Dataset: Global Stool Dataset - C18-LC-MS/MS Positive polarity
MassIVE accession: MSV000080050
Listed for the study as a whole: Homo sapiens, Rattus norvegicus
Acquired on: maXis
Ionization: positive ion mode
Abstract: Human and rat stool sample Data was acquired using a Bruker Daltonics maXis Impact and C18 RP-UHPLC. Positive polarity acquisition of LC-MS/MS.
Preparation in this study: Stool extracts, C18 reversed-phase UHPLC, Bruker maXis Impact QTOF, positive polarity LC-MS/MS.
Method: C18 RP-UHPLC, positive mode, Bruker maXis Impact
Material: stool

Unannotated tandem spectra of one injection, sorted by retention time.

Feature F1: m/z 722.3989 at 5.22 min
* 473.2298 = 100.0
* 722.3978 = 87.0
* 474.2344 = 55.8
* 599.3251 = 51.8
* 472.2203 = 43.3
* 180.1070 = 37.5
* 597.3113 = 28.3
* 303.1778 = 25.8
* 155.0738 = 25.6
* 598.3239 = 22.9
* 720.4012 = 22.6
* 344.1524 = 18.4
* 206.0848 = 17.9
* 600.3235 = 17.8
* 406.2345 = 17.3
* 168.1069 = 16.3
* 351.1535 = 14.2
* 173.1315 = 13.0
* 574.2291 = 12.5
* 596.2596 = 12.5
* 475.2391 = 11.9
* 144.0888 = 11.7

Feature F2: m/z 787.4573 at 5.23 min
* 787.4547 = 100.0
* 177.1172 = 32.7
* 133.0899 = 28.0
* 180.1080 = 27.2
* 155.0756 = 20.5
* 406.2242 = 18.3
* 525.3118 = 14.3
* 486.2246 = 14.2
* 418.2163 = 12.8
* 784.9454 = 12.7
* 657.3905 = 12.4
* 349.1966 = 12.3
* 181.1088 = 11.5
* 303.1765 = 11.4
* 393.2242 = 11.1
* 784.4617 = 11.1
* 569.3290 = 10.9
* 185.0911 = 10.6
* 175.1048 = 10.4
* 309.1697 = 10.3
* 481.2746 = 10.0
* 113.0488 = 9.9

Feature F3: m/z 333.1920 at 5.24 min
* 257.1720 = 100.0
* 245.1361 = 70.4
* 243.1570 = 45.9
* 302.1709 = 41.8
* 301.1646 = 29.2
* 260.1598 = 27.2
* 258.1755 = 20.5
* 227.1237 = 19.3
* 241.1395 = 18.9
* 228.1321 = 15.9
* 287.1467 = 14.9
* 213.1079 = 13.1
* 333.1916 = 12.0
* 162.0946 = 11.2
* 217.1387 = 10.9
* 242.1493 = 10.0
* 120.0846 = 9.4
* 244.1597 = 9.3
* 255.1578 = 9.1
* 257.1370 = 8.6
* 286.1400 = 8.5
* 226.1170 = 8.4

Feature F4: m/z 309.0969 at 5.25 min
* 263.0897 = 100.0
* 206.0897 = 28.5
* 264.0941 = 23.2
* 235.0923 = 13.8
* 295.1180 = 13.0
* 180.0867 = 12.2
* 207.0957 = 8.9
* 281.0998 = 8.5
* 205.0827 = 6.9
* 234.0836 = 6.8
* 125.0865 = 6.8
* 265.1412 = 6.6
* 208.0783 = 6.5
* 309.0961 = 6.4
* 110.0659 = 6.1
* 156.0821 = 6.1
* 166.0885 = 6.1
* 265.0929 = 6.0
* 291.0871 = 5.8
* 217.0804 = 5.5
* 208.0858 = 5.3
* 211.1319 = 5.2

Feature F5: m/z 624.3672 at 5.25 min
* 466.2501 = 100.0
* 373.1891 = 94.3
* 467.2538 = 63.7
* 374.1912 = 38.9
* 339.1465 = 28.4
* 591.3364 = 25.6
* 180.1072 = 25.3
* 311.1483 = 22.6
* 465.2372 = 22.1
* 468.2605 = 21.9
* 622.0469 = 20.0
* 166.0907 = 19.5
* 333.1924 = 19.5
* 313.1627 = 19.0
* 312.1536 = 18.1
* 452.2334 = 16.5
* 464.2318 = 16.5
* 377.1850 = 15.5
* 314.1695 = 14.3
* 301.1642 = 13.8
* 462.2192 = 13.0
* 164.0773 = 12.4

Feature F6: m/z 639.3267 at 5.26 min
* 345.1566 = 100.0
* 343.1791 = 33.0
* 344.1830 = 31.7
* 180.1067 = 21.4
* 346.1582 = 20.6
* 470.2465 = 17.4
* 333.1932 = 16.9
* 464.2332 = 15.8
* 637.3371 = 12.9
* 303.1777 = 12.2
* 350.1800 = 12.1
* 512.2464 = 11.6
* 511.2471 = 11.6
* 398.1756 = 10.9
* 636.2993 = 10.5
* 469.2686 = 10.4
* 301.1614 = 10.3
* 389.1688 = 10.1
* 120.0842 = 9.9
* 373.1421 = 9.6
* 468.2369 = 9.2
* 418.1688 = 9.0

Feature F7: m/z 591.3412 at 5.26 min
* 343.1798 = 100.0
* 344.1815 = 30.7
* 591.3399 = 13.7
* 466.2505 = 10.0
* 467.2560 = 8.7
* 345.1839 = 4.6
* 468.2622 = 3.4
* 343.7847 = 1.5
* 438.2171 = 1.2
* 164.0755 = 1.1

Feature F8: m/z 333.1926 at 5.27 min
* 257.1739 = 100.0
* 245.1370 = 70.5
* 243.1570 = 56.4
* 302.1728 = 42.3
* 260.1603 = 26.6
* 301.1653 = 24.7
* 227.1249 = 21.3
* 258.1758 = 18.4
* 241.1415 = 17.3
* 287.1485 = 17.3
* 228.1322 = 17.2
* 217.1410 = 15.2
* 333.1921 = 15.1
* 213.1093 = 13.6
* 242.1488 = 13.2
* 246.1403 = 10.0
* 244.1594 = 9.5
* 257.1375 = 9.3
* 229.1400 = 8.7
* 255.1573 = 8.5
* 303.1744 = 7.9
* 162.0969 = 7.9

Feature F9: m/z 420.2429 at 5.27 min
* 295.1541 = 100.0
* 296.1572 = 19.2
* 294.1468 = 10.1
* 235.1305 = 4.4
* 236.1369 = 3.9
* 126.0957 = 3.2
* 420.2393 = 2.8
* 130.0688 = 2.6
* 249.1477 = 2.0
* 297.1602 = 1.9
* 164.0753 = 1.8
* 221.1136 = 1.3

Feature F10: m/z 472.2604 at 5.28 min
* 180.1081 = 100.0
* 347.1721 = 18.7
* 303.1806 = 18.6
* 181.1111 = 11.3
* 168.0706 = 8.6
* 124.0795 = 4.7
* 348.1722 = 3.9
* 346.1378 = 3.0
* 304.1843 = 3.0
* 166.0913 = 2.1
* 138.0947 = 1.9
* 328.1292 = 1.6
* 108.0487 = 1.4
* 182.1130 = 1.3

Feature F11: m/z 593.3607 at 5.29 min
* 344.1886 = 100.0
* 343.1812 = 99.9
* 468.2680 = 64.8
* 345.1897 = 58.2
* 469.2740 = 49.3
* 593.3578 = 45.5
* 591.3407 = 15.1
* 470.2780 = 12.1
* 346.1919 = 7.1
* 466.2508 = 6.9
* 467.2570 = 6.4
* 271.1536 = 4.7
* 285.1703 = 4.6
* 325.1661 = 3.5
* 344.7960 = 2.7
* 343.7866 = 2.5
* 301.1656 = 2.3
* 471.2819 = 2.0
* 164.0760 = 1.9
* 180.1083 = 1.6
* 299.1862 = 1.5
* 326.1703 = 1.4

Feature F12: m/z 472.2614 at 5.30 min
* 180.1079 = 100.0
* 303.1801 = 18.6
* 347.1705 = 15.8
* 346.1412 = 13.3
* 181.1116 = 11.1
* 168.0717 = 8.9
* 328.1295 = 7.6
* 168.1075 = 7.1
* 124.0805 = 6.4
* 166.0922 = 4.5
* 348.1739 = 4.0
* 304.1862 = 3.2
* 108.0478 = 2.5
* 138.0949 = 2.3
* 345.1921 = 2.3
* 139.0415 = 2.3
* 182.1193 = 1.9
* 344.1814 = 1.9
* 470.2791 = 1.7
* 329.1295 = 1.5
* 150.0975 = 1.4
* 181.0550 = 1.4

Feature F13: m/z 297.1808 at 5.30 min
* 285.1698 = 100.0
* 211.1304 = 53.0
* 164.0761 = 32.8
* 225.1459 = 28.5
* 212.1364 = 26.0
* 136.0803 = 23.9
* 110.0645 = 23.5
* 124.0795 = 23.4
* 271.1526 = 23.4
* 270.1439 = 20.7
* 283.1530 = 18.8
* 286.1725 = 18.8
* 269.1374 = 15.7
* 126.0957 = 13.6
* 226.1507 = 11.9
* 180.1082 = 11.9
* 125.0866 = 11.6
* 284.1599 = 10.1
* 197.1127 = 9.3
* 166.0909 = 8.9
* 213.1434 = 8.9
* 224.1404 = 8.7

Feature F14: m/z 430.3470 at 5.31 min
* 137.0497 = 100.0
* 180.1068 = 82.8
* 133.0706 = 33.6
* 430.3449 = 33.2
* 166.0929 = 27.0
* 133.0963 = 25.3
* 107.0557 = 24.7
* 177.0993 = 20.8
* 189.0565 = 20.3
* 240.1019 = 19.9
* 306.1434 = 19.9
* 343.1747 = 19.7
* 228.1119 = 19.5
* 316.1694 = 19.5
* 124.0782 = 19.1
* 303.1534 = 19.1
* 357.1892 = 19.1
* 393.1665 = 18.9
* 428.3307 = 18.9
* 254.1154 = 18.7
* 121.0645 = 18.5
* 203.0850 = 17.0

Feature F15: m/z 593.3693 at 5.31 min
* 344.1916 = 100.0
* 343.1836 = 92.3
* 468.2721 = 78.8
* 345.1926 = 76.3
* 469.2782 = 73.1
* 593.3631 = 70.2
* 470.2812 = 16.4
* 591.3433 = 9.9
* 346.1941 = 8.8
* 285.1721 = 7.4
* 271.1557 = 6.3
* 344.8004 = 5.6
* 467.2606 = 5.0
* 466.2544 = 4.7
* 325.1685 = 4.2
* 301.1673 = 3.0
* 471.2838 = 2.8
* 343.7896 = 2.6
* 326.1734 = 2.2
* 164.0770 = 2.2
* 180.1090 = 2.1
* 299.1888 = 2.0

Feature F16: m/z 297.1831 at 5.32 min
* 285.1714 = 100.0
* 211.1321 = 53.4
* 164.0775 = 30.6
* 225.1478 = 27.8
* 136.0817 = 26.8
* 212.1379 = 26.1
* 271.1536 = 25.1
* 269.1400 = 21.7
* 283.1545 = 18.8
* 110.0649 = 18.1
* 286.1734 = 17.5
* 270.1462 = 16.6
* 126.0965 = 14.8
* 124.0807 = 14.6
* 180.1093 = 12.3
* 226.1534 = 10.8
* 284.1613 = 10.8
* 125.0876 = 10.1
* 166.0922 = 8.1
* 224.1411 = 7.7
* 197.1153 = 7.1
* 239.1628 = 6.2

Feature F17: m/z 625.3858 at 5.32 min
* 468.2702 = 100.0
* 593.3598 = 51.5
* 344.1878 = 46.7
* 466.2540 = 38.0
* 469.2735 = 34.8
* 594.3621 = 23.4
* 343.1794 = 20.9
* 373.1917 = 19.3
* 301.1670 = 13.6
* 467.2570 = 13.5
* 499.2880 = 13.2
* 299.1521 = 12.5
* 180.1093 = 10.5
* 591.3433 = 10.1
* 345.1903 = 9.9
* 374.1937 = 7.5
* 329.1642 = 7.4
* 470.2764 = 7.1
* 500.2934 = 6.6
* 595.3623 = 6.3
* 498.2795 = 5.9
* 592.3480 = 5.3

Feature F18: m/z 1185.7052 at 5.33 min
* 593.3599 = 100.0
* 594.3628 = 43.5
* 591.3439 = 13.8
* 595.3654 = 7.6
* 592.3506 = 5.5
* 344.1873 = 5.1
* 469.2758 = 4.8
* 468.2678 = 4.0
* 343.1794 = 2.5
* 596.3657 = 2.2
* 155.0791 = 1.4
* 345.1881 = 1.1
* 470.2786 = 1.1

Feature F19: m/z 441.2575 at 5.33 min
* 441.2573 = 100.0
* 293.1995 = 46.8
* 378.2221 = 38.2
* 164.1135 = 36.3
* 121.0707 = 31.6
* 248.1742 = 28.9
* 379.2238 = 20.5
* 230.1580 = 16.9
* 180.1068 = 16.1
* 149.0636 = 15.0
* 130.0920 = 14.9
* 396.2335 = 14.4
* 276.1750 = 13.2
* 294.2040 = 12.3
* 133.0694 = 11.9
* 107.0532 = 11.6
* 312.1754 = 10.8
* 397.2538 = 10.4
* 275.1918 = 10.0
* 397.2280 = 9.6
* 316.1675 = 8.9
* 289.1641 = 8.7

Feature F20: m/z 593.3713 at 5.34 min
* 344.1931 = 100.0
* 343.1850 = 91.1
* 468.2739 = 70.8
* 593.3655 = 68.4
* 345.1941 = 66.3
* 469.2801 = 61.4
* 470.2828 = 11.8
* 346.1955 = 6.9
* 591.3470 = 6.7
* 271.1572 = 5.9
* 285.1732 = 5.4
* 344.8014 = 3.8
* 325.1693 = 3.5
* 467.2617 = 2.5
* 466.2556 = 2.5
* 301.1685 = 2.5
* 343.7903 = 2.2
* 471.2862 = 2.0
* 299.1890 = 1.6
* 164.0779 = 1.5
* 451.2588 = 1.5
* 396.2473 = 1.4

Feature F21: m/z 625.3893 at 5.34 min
* 468.2719 = 100.0
* 593.3615 = 72.6
* 344.1879 = 40.7
* 469.2741 = 39.2
* 466.2560 = 36.1
* 594.3647 = 26.6
* 467.2609 = 18.5
* 343.1815 = 18.1
* 180.1101 = 14.7
* 301.1686 = 14.5
* 591.3462 = 11.5
* 345.1921 = 11.5
* 373.1952 = 11.4
* 499.2896 = 7.5
* 299.1519 = 7.2
* 470.2810 = 6.6
* 329.1664 = 6.5
* 595.3674 = 6.4
* 592.3461 = 5.9
* 374.1977 = 4.3
* 625.3857 = 4.0
* 500.2883 = 3.9

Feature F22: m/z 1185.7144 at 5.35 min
* 593.3630 = 100.0
* 594.3657 = 35.2
* 591.3466 = 28.4
* 592.3442 = 10.6
* 595.3653 = 7.4
* 344.1920 = 5.2
* 469.2801 = 4.7
* 343.1810 = 3.9
* 155.0777 = 3.6
* 468.2707 = 3.3
* 303.1907 = 2.6
* 180.1112 = 2.1
* 173.0889 = 1.8
* 470.2797 = 1.7
* 159.0709 = 1.5
* 205.1121 = 1.1
* 467.2638 = 1.1
* 213.1303 = 1.0
* 301.0905 = 1.0
* 471.2791 = 1.0
* 596.3734 = 1.0

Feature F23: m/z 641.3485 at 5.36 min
* 472.2659 = 100.0
* 346.1677 = 67.9
* 347.1752 = 42.5
* 473.2702 = 29.5
* 345.1626 = 29.0
* 329.1594 = 18.3
* 641.3480 = 17.9
* 471.2562 = 17.9
* 180.1101 = 13.8
* 287.1551 = 13.8
* 474.2724 = 11.1
* 166.0961 = 10.3
* 330.1501 = 9.4
* 348.1798 = 8.8
* 466.2567 = 8.2
* 470.2498 = 7.6
* 303.1839 = 7.3
* 482.2427 = 7.2
* 336.1531 = 6.4
* 516.2571 = 5.6
* 133.0705 = 5.5
* 502.2778 = 5.5

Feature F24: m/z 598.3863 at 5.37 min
* 470.2912 = 100.0
* 345.1995 = 79.1
* 471.2939 = 75.0
* 596.3852 = 51.1
* 595.3814 = 49.5
* 346.2018 = 34.8
* 472.2947 = 11.8
* 166.0943 = 8.1
* 344.1887 = 5.4
* 347.2033 = 4.7
* 180.1104 = 4.1
* 126.0975 = 3.5
* 303.1852 = 2.4
* 598.3876 = 2.2
* 285.1734 = 1.9
* 473.2975 = 1.8
* 327.1843 = 1.5
* 167.0973 = 1.4
* 343.1812 = 1.3
* 178.0948 = 1.2

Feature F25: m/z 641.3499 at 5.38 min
* 472.2679 = 100.0
* 346.1669 = 86.4
* 347.1767 = 50.7
* 345.1612 = 39.4
* 471.2617 = 31.4
* 473.2731 = 28.5
* 412.2481 = 25.8
* 180.1083 = 25.1
* 641.3505 = 21.8
* 377.1828 = 16.1
* 330.1556 = 15.3
* 516.2618 = 13.7
* 302.1772 = 13.5
* 343.1785 = 13.5
* 348.1776 = 13.1
* 414.2442 = 12.8
* 470.2581 = 12.7
* 454.2502 = 12.3
* 639.3599 = 12.3
* 263.1436 = 11.8
* 359.1808 = 11.7
* 395.1815 = 11.7

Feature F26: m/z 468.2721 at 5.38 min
* 180.1103 = 100.0
* 347.1756 = 21.5
* 303.1861 = 18.8
* 124.0816 = 9.5
* 168.0735 = 8.6
* 346.1408 = 5.4
* 343.1482 = 5.1
* 341.1262 = 4.1
* 147.1238 = 4.0
* 179.1003 = 3.9
* 345.1588 = 3.5
* 166.0928 = 3.4
* 181.1147 = 2.9
* 345.1927 = 2.6
* 111.0603 = 2.6
* 466.2995 = 2.6
* 283.1242 = 2.3
* 182.0889 = 2.1
* 336.1847 = 2.1
* 138.0960 = 2.1
* 344.1692 = 2.0
* 110.0797 = 1.9

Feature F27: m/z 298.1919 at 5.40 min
* 285.1730 = 100.0
* 166.0934 = 52.9
* 225.1487 = 42.3
* 212.1396 = 40.3
* 178.0944 = 36.3
* 180.1094 = 35.0
* 211.1325 = 34.3
* 126.0976 = 31.2
* 213.1482 = 29.9
* 152.0768 = 28.3
* 272.1636 = 24.3
* 286.1772 = 23.7
* 271.1570 = 23.7
* 226.1557 = 21.3
* 198.1241 = 18.9
* 124.0806 = 16.8
* 270.1481 = 14.1
* 136.0816 = 11.9
* 160.0830 = 11.8
* 227.1636 = 11.5
* 269.1417 = 11.4
* 148.0826 = 11.0

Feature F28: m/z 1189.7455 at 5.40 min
* 595.3782 = 100.0
* 596.3811 = 38.4
* 593.3608 = 13.1
* 597.3820 = 7.0
* 470.2868 = 6.8
* 594.3657 = 6.4
* 598.3852 = 2.7
* 471.2940 = 2.0
* 155.0766 = 2.0
* 592.3523 = 1.9
* 591.3500 = 1.5
* 344.1879 = 1.4
* 468.2668 = 1.3
* 469.2820 = 1.2
* 345.1931 = 1.0

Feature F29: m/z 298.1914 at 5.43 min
* 285.1719 = 100.0
* 166.0942 = 67.3
* 211.1331 = 67.1
* 225.1498 = 57.4
* 212.1401 = 49.1
* 152.0762 = 40.3
* 271.1559 = 40.2
* 272.1628 = 39.2
* 226.1546 = 38.3
* 180.1086 = 37.7
* 126.0965 = 33.1
* 164.0777 = 32.5
* 270.1469 = 31.9
* 213.1463 = 31.8
* 124.0807 = 31.6
* 136.0831 = 30.6
* 198.1210 = 30.0
* 286.1761 = 26.8
* 108.0856 = 25.8
* 167.1006 = 23.0
* 178.0952 = 21.3
* 227.1636 = 21.2

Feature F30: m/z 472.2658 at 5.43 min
* 180.1094 = 100.0
* 347.1763 = 17.4
* 303.1854 = 14.3
* 181.1126 = 14.3
* 348.1777 = 6.5
* 168.0720 = 6.3
* 124.0816 = 6.0
* 168.1101 = 4.2
* 138.0988 = 4.1
* 346.1477 = 4.1
* 166.0937 = 4.0
* 213.1726 = 3.4
* 120.0874 = 3.1
* 345.1658 = 3.1
* 336.1808 = 2.7
* 164.0775 = 2.7
* 293.1948 = 2.6
* 147.0520 = 2.6
* 401.1552 = 2.5
* 182.0911 = 2.5
* 121.0740 = 2.5
* 344.1804 = 2.5
